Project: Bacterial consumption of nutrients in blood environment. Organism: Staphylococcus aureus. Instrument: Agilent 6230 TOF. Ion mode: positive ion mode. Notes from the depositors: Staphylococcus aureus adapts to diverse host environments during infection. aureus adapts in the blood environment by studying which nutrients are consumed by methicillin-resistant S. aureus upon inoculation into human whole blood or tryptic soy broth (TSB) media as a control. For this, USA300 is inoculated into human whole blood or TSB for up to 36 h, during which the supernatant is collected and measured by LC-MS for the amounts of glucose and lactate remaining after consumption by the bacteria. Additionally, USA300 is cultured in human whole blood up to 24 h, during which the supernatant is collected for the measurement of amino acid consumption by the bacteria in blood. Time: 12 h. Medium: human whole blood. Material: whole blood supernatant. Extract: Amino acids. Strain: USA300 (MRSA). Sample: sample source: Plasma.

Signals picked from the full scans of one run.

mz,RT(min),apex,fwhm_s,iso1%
112.551,16.35,1.0e4,8,-
219.138,16.35,6.9e3,17,-
254.100,16.35,6.8e3,12,-
182.102,16.38,2.3e4,39,-
188.058,16.38,1.3e4,38,-
232.106,16.38,1.0e4,11,-
251.107,16.38,9.0e3,23,-
233.056,16.40,1.7e4,12,-
172.084,16.40,8.1e3,40,-
199.127,16.40,7.3e3,27,-
228.099,16.43,2.4e4,10,-
216.078,16.43,7.9e3,31,-
178.121,16.43,7.8e3,6,-
241.096,16.45,3.5e4,6,-
104.062,16.45,7.0e3,15,-
233.107,16.46,1.1e4,11,-
276.082,16.46,9.4e3,39,-
313.999,16.50,9.9e3,24,-
219.056,16.50,8.6e3,118,-
178.124,16.50,8.3e3,7,-
277.100,16.50,8.0e3,11,-
84.995,16.51,1.2e4,32,-
305.109,16.51,1.2e4,12,-
315.028,16.51,9.3e3,10,-
171.076,16.53,1.0e4,34,-
241.093,16.55,3.3e4,9,-
56.973,16.55,8.7e3,16,-
252.992,16.56,8.1e3,27,-
224.103,16.56,7.3e3,15,-
254.102,16.56,7.3e3,22,-
295.128,16.58,8.3e3,8,-
262.090,16.59,1.1e4,6,-
200.050,16.61,1.2e4,35,-
251.107,16.61,8.7e3,11,-
192.101,16.61,7.5e3,8,-
352.958,16.61,7.5e3,60,-
369.068,16.61,7.1e3,10,-
159.077,16.61,6.8e3,8,-
192.057,16.63,9.5e3,8,-
249.089,16.63,9.3e3,35,-
222.110,16.64,1.5e4,22,-
175.032,16.64,8.7e3,15,-
228.097,16.66,2.4e4,49,-
285.104,16.66,1.1e4,24,-
113.049,16.68,8.3e3,12,-
204.031,16.68,6.8e3,11,-
115.080,16.69,1.3e4,22,-
295.126,16.69,7.8e3,10,-
178.120,16.71,8.8e3,6,-
276.085,16.71,8.4e3,38,-
321.029,16.71,7.9e3,53,-
676.681,16.71,7.6e3,345,-
316.977,16.71,7.5e3,62,-
280.189,16.71,7.0e3,18,-
273.080,16.73,9.2e3,30,-
520.344,16.73,7.0e3,58,-
362.979,16.74,7.1e3,17,-
279.091,16.76,1.4e4,107,-
142.070,16.76,9.9e3,32,-
315.030,16.76,9.6e3,37,-
108.106,16.78,8.4e3,60,-
311.146,16.78,7.4e3,14,-
233.072,16.79,1.5e4,6,-
104.105,16.79,1.4e4,54,-
159.006,16.81,1.8e4,47,-
127.031,16.84,3.4e4,7,-
127.069,16.84,3.1e4,28,-
192.055,16.84,8.9e3,10,-
113.047,16.86,8.6e3,58,-
223.096,16.88,1.5e4,29,-
677.336,16.93,1.2e4,345,-
199.128,16.93,8.0e3,40,-
241.090,16.94,3.2e4,29,-
171.076,16.94,1.1e4,17,-
277.099,16.94,7.8e3,37,-
221.067,16.96,1.3e4,10,-
295.131,16.96,9.0e3,11,-
249.093,16.98,1.1e4,11,-
268.124,16.99,6.9e3,54,-
228.097,17.01,2.5e4,18,-
178.119,17.01,9.1e3,15,-
216.079,17.01,7.7e3,13,-
458.388,17.03,3.2e4,218,34
282.282,17.03,2.7e4,356,-
221.116,17.03,2.3e4,10,-
104.106,17.03,1.5e4,20,-
232.106,17.03,1.2e4,20,-
402.326,17.03,1.0e4,254,-
398.231,17.03,7.6e3,269,-
146.575,17.03,6.7e3,77,-
233.072,17.04,1.4e4,9,-
273.077,17.04,9.2e3,6,-
115.079,17.06,1.3e4,8,-
170.076,17.06,1.3e4,14,-
172.030,17.06,1.2e4,60,-
272.097,17.06,1.1e4,84,-
189.062,17.06,8.1e3,57,-
172.087,17.08,1.0e4,48,-
1129.495,17.08,6.8e3,334,-
127.032,17.09,3.3e4,8,-
